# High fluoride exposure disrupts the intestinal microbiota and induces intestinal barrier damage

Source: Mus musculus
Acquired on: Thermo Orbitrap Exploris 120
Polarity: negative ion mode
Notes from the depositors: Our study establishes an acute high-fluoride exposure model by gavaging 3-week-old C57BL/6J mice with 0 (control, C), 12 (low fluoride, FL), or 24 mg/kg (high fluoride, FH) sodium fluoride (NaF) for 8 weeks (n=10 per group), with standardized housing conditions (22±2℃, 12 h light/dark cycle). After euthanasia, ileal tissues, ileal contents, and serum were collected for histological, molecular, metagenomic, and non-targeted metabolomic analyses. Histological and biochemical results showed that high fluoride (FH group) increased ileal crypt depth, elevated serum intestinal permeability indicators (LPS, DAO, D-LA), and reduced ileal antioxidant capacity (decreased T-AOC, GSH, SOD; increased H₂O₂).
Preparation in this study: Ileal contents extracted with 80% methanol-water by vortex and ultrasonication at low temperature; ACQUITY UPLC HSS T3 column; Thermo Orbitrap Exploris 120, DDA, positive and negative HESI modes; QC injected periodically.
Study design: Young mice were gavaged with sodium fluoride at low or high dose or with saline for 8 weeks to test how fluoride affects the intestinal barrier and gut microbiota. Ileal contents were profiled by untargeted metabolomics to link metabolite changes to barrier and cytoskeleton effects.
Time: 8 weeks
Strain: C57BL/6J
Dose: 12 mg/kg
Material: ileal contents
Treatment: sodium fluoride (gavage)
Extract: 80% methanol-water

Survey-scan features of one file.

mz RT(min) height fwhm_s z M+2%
568.2361 6.61 5.8e5 2 1 -
586.2019 6.61 4.9e5 3 1 37
569.1998 6.61 4.2e5 2 1 34
548.2312 6.61 3.8e5 3 - -
486.2765 6.61 2.1e6 2 1 30
518.2878 6.61 1.0e6 3 1 -
901.6081 6.61 8.2e5 2 1 -
199.8045 6.62 1.6e6 6 - -
613.1388 6.62 4.3e5 3 1 -
536.2136 6.62 6.5e5 2 1 -
436.2880 6.63 2.0e6 2 1 -
579.3891 6.63 1.1e6 3 1 -
463.3087 6.64 3.9e5 5 - -
832.4863 6.65 5.5e5 5 1 22
476.3159 6.66 7.5e5 3 1 -
352.2846 6.66 2.0e6 3 1 -
484.3034 6.66 4.1e5 3 - -
418.3224 6.66 8.2e5 3 - -
552.2175 6.66 6.9e5 2 1 37
479.3116 6.67 8.7e5 2 - -
489.2960 6.67 8.5e5 2 1 -
494.2875 6.68 1.5e6 3 1 -
102.9375 6.68 8.5e5 2 - -
544.2357 6.68 5.0e5 3 - -
514.2466 6.68 4.2e5 3 - -
853.6083 6.68 2.3e6 2 1 14
424.3292 6.68 2.2e6 5 - -
843.6240 6.68 2.2e6 2 1 21
534.2518 6.68 1.2e6 3 1 -
524.2309 6.68 1.2e6 2 1 -
452.2099 6.68 8.2e5 2 1 -
744.6134 6.68 7.3e5 2 1 -
833.6397 6.68 6.4e5 2 1 -
820.4805 6.68 4.5e5 1 1 -
100.9402 6.68 3.8e5 4 - -
353.1414 6.69 3.0e6 3 1 -
100.9377 6.69 1.4e6 4 - -
754.5978 6.69 1.2e6 2 1 -
363.2657 6.69 1.1e6 3 1 37
720.4983 6.69 1.0e6 1 1 -
455.3519 6.69 6.7e5 3 - -
602.4449 6.69 5.4e5 3 1 -
709.3965 6.69 5.1e5 3 1 -
84.9386 6.69 4.7e5 4 - -
682.4708 6.69 4.7e5 3 1 -
874.6975 6.69 3.9e5 3 1 -
231.9311 6.69 2.4e6 3 - -
266.1508 6.69 1.9e6 3 1 -
427.3781 6.69 1.6e6 3 1 -
408.2200 6.69 1.2e6 3 1 -
355.3204 6.69 1.2e6 3 1 -
165.0189 6.69 1.2e6 3 - -
557.2970 6.69 1.0e6 2 1 -
690.3931 6.69 9.7e5 3 1 -
574.4503 6.69 8.0e5 3 1 -
490.1653 6.69 7.1e5 2 1 -
413.3625 6.69 6.8e5 3 1 -
100.9390 6.69 6.7e5 3 - -
501.3578 6.69 5.8e5 2 1 -
451.1623 6.69 5.8e5 5 - -
194.9054 6.69 4.7e5 3 - -
100.9263 6.69 4.6e5 3 - -
760.5563 6.70 2.9e6 6 1 12
118.9266 6.70 2.1e6 3 - -
397.3677 6.70 1.5e6 3 1 -
100.9289 6.70 1.2e6 3 - -
497.2924 6.70 1.1e6 3 1 -
467.2818 6.70 1.1e6 2 1 -
117.9188 6.70 1.0e6 4 - -
100.9298 6.70 9.4e5 3 - -
399.3467 6.70 8.5e5 2 - -
616.4605 6.70 7.2e5 3 1 -
130.9288 6.70 6.4e5 3 - -
230.0526 6.70 5.5e5 3 - -
388.2844 6.70 4.9e5 1 - -
728.6392 6.70 4.8e5 3 - -
384.2203 6.70 4.7e5 2 - -
395.2770 6.70 4.5e5 5 - -
593.4048 6.70 4.3e5 3 - -
877.6800 6.70 4.1e5 4 - -
422.1310 6.70 1.7e6 3 1 33
483.2762 6.70 6.2e5 3 1 -
630.5088 6.70 4.8e5 4 1 -
588.4657 6.70 4.7e5 3 1 -
100.9594 6.70 4.7e5 3 - -
602.4802 6.70 4.3e5 2 - -
464.0733 6.71 1.3e6 4 1 99
442.3316 6.71 8.8e5 2 - -
616.2050 6.71 8.6e5 4 1 76
750.5288 6.71 5.7e5 8 1 -
187.0468 6.71 4.7e5 3 - -
468.0678 6.71 4.6e5 3 - -
455.2460 6.71 4.6e5 3 - -
321.2193 6.71 3.9e5 14 - -
429.1941 6.71 1.8e6 2 1 -
747.5641 6.71 5.4e5 29 - -
720.6123 6.71 4.3e5 1 1 -
889.6791 6.71 4.0e5 4 - -
132.8999 6.72 1.8e6 6 - -
510.2519 6.72 9.5e5 2 1 -
785.6394 6.72 4.9e5 1 - -
490.2464 6.72 4.7e5 2 - -
590.4910 6.72 4.1e5 4 - -
455.3114 6.72 8.3e5 2 1 -
504.2414 6.72 6.8e5 2 - -
460.3034 6.73 3.9e5 2 - -
404.3159 6.73 1.9e6 3 1 -
199.8046 6.74 1.1e6 5 - -
433.2615 6.75 5.0e5 4 1 -
386.2723 6.75 1.2e6 2 1 -
407.2645 6.76 5.3e5 3 1 -
86.5082 6.76 4.4e5 3 - -
795.5568 6.76 4.0e5 3 1 -
878.4918 6.78 1.3e6 4 1 27
850.4970 6.78 2.7e6 5 1 20
244.8481 6.78 5.1e5 10 - -
429.1732 6.79 1.5e6 3 1 -
427.1579 6.79 1.5e6 5 1 -
554.3359 6.79 1.1e6 3 - -
591.2655 6.79 9.9e5 4 1 26
401.1625 6.79 4.5e5 2 - -
768.5380 6.80 2.8e6 6 1 38
861.5788 6.80 5.6e5 8 1 -
398.1310 6.80 1.8e6 3 - -
672.4500 6.80 1.2e6 6 - -
341.1415 6.80 6.4e5 2 - -
531.3135 6.80 4.8e5 4 - -
619.4207 6.80 4.7e5 4 1 -
646.4257 6.80 4.0e5 3 - -
846.5541 6.81 1.4e6 6 1 19
453.2303 6.81 9.1e5 5 1 -
609.2761 6.81 7.7e5 4 1 -
467.2821 6.81 7.5e5 3 1 -
733.5652 6.81 7.2e5 3 - -
471.3311 6.81 6.0e5 3 - -
130.9288 6.81 5.8e5 6 - -
526.2256 6.81 4.8e5 6 - -
505.2827 6.81 4.0e5 3 - -
642.3944 6.81 1.3e6 3 1 -
446.3268 6.81 9.7e5 2 1 -
427.3781 6.81 8.5e5 3 - -
86.5082 6.81 7.5e5 4 - -
714.6227 6.81 6.2e5 3 1 -
511.3077 6.81 5.7e5 5 - -
407.3098 6.81 5.3e5 5 - -
582.3764 6.81 5.1e5 10 - -
539.1437 6.81 4.8e5 3 - -
423.3257 6.81 4.6e5 3 - -
648.5193 6.81 4.6e5 3 - -
806.5958 6.81 4.6e5 2 - -
616.4926 6.81 4.6e5 3 - -
463.2873 6.81 4.4e5 4 - -
337.2048 6.81 4.1e5 2 - -
391.2242 6.81 3.9e5 3 - -
339.1988 6.81 2.6e6 3 1 -
285.2428 6.81 2.5e6 2 1 -
165.0189 6.81 2.3e6 5 - -
113.9260 6.81 2.0e6 7 - -
574.4506 6.81 1.6e6 3 - -
616.4606 6.81 1.6e6 3 1 -
450.3001 6.81 1.3e6 2 1 -
466.1654 6.81 1.3e6 2 1 -
602.4457 6.81 1.2e6 3 1 -
230.0525 6.81 1.1e6 4 - -
462.3033 6.81 1.1e6 2 1 -
588.4652 6.81 1.1e6 3 1 -
194.9054 6.81 1.0e6 3 - -
602.4798 6.81 9.4e5 3 1 -
473.2816 6.81 9.0e5 6 - -
413.3623 6.81 8.4e5 3 1 -
459.2778 6.81 7.8e5 3 1 -
217.8535 6.81 7.6e5 2 - -
476.2772 6.81 6.8e5 3 - -
311.2010 6.81 6.0e5 2 - -
399.1333 6.81 5.3e5 3 - -
481.2570 6.81 4.9e5 3 - -
655.1965 6.81 4.6e5 3 - -
672.5762 6.81 4.4e5 3 1 -
866.5041 6.81 3.9e5 7 - -
701.6102 6.81 3.9e5 4 - -
378.2999 6.81 3.8e5 3 - -
546.2515 6.81 3.8e5 1 - -
404.3153 6.81 3.7e5 3 - -
216.8532 6.82 3.0e6 2 - -
555.2717 6.82 2.9e6 4 1 -
397.3677 6.82 2.4e6 3 1 -
399.3467 6.82 2.3e6 3 1 -
279.2322 6.82 2.3e6 3 1 -
99.9256 6.82 2.0e6 7 - -
411.3831 6.82 1.9e6 3 1 -
582.5088 6.82 1.8e6 17 1 -
557.2970 6.82 1.7e6 3 1 -
133.9233 6.82 1.6e6 7 - -
426.3000 6.82 1.5e6 3 1 -
416.3156 6.82 1.2e6 2 1 -
297.1523 6.82 1.2e6 3 1 -
187.0468 6.82 1.2e6 3 - -
440.0732 6.82 1.1e6 4 - -
442.0704 6.82 1.0e6 4 1 31
846.6650 6.82 1.0e6 7 1 -
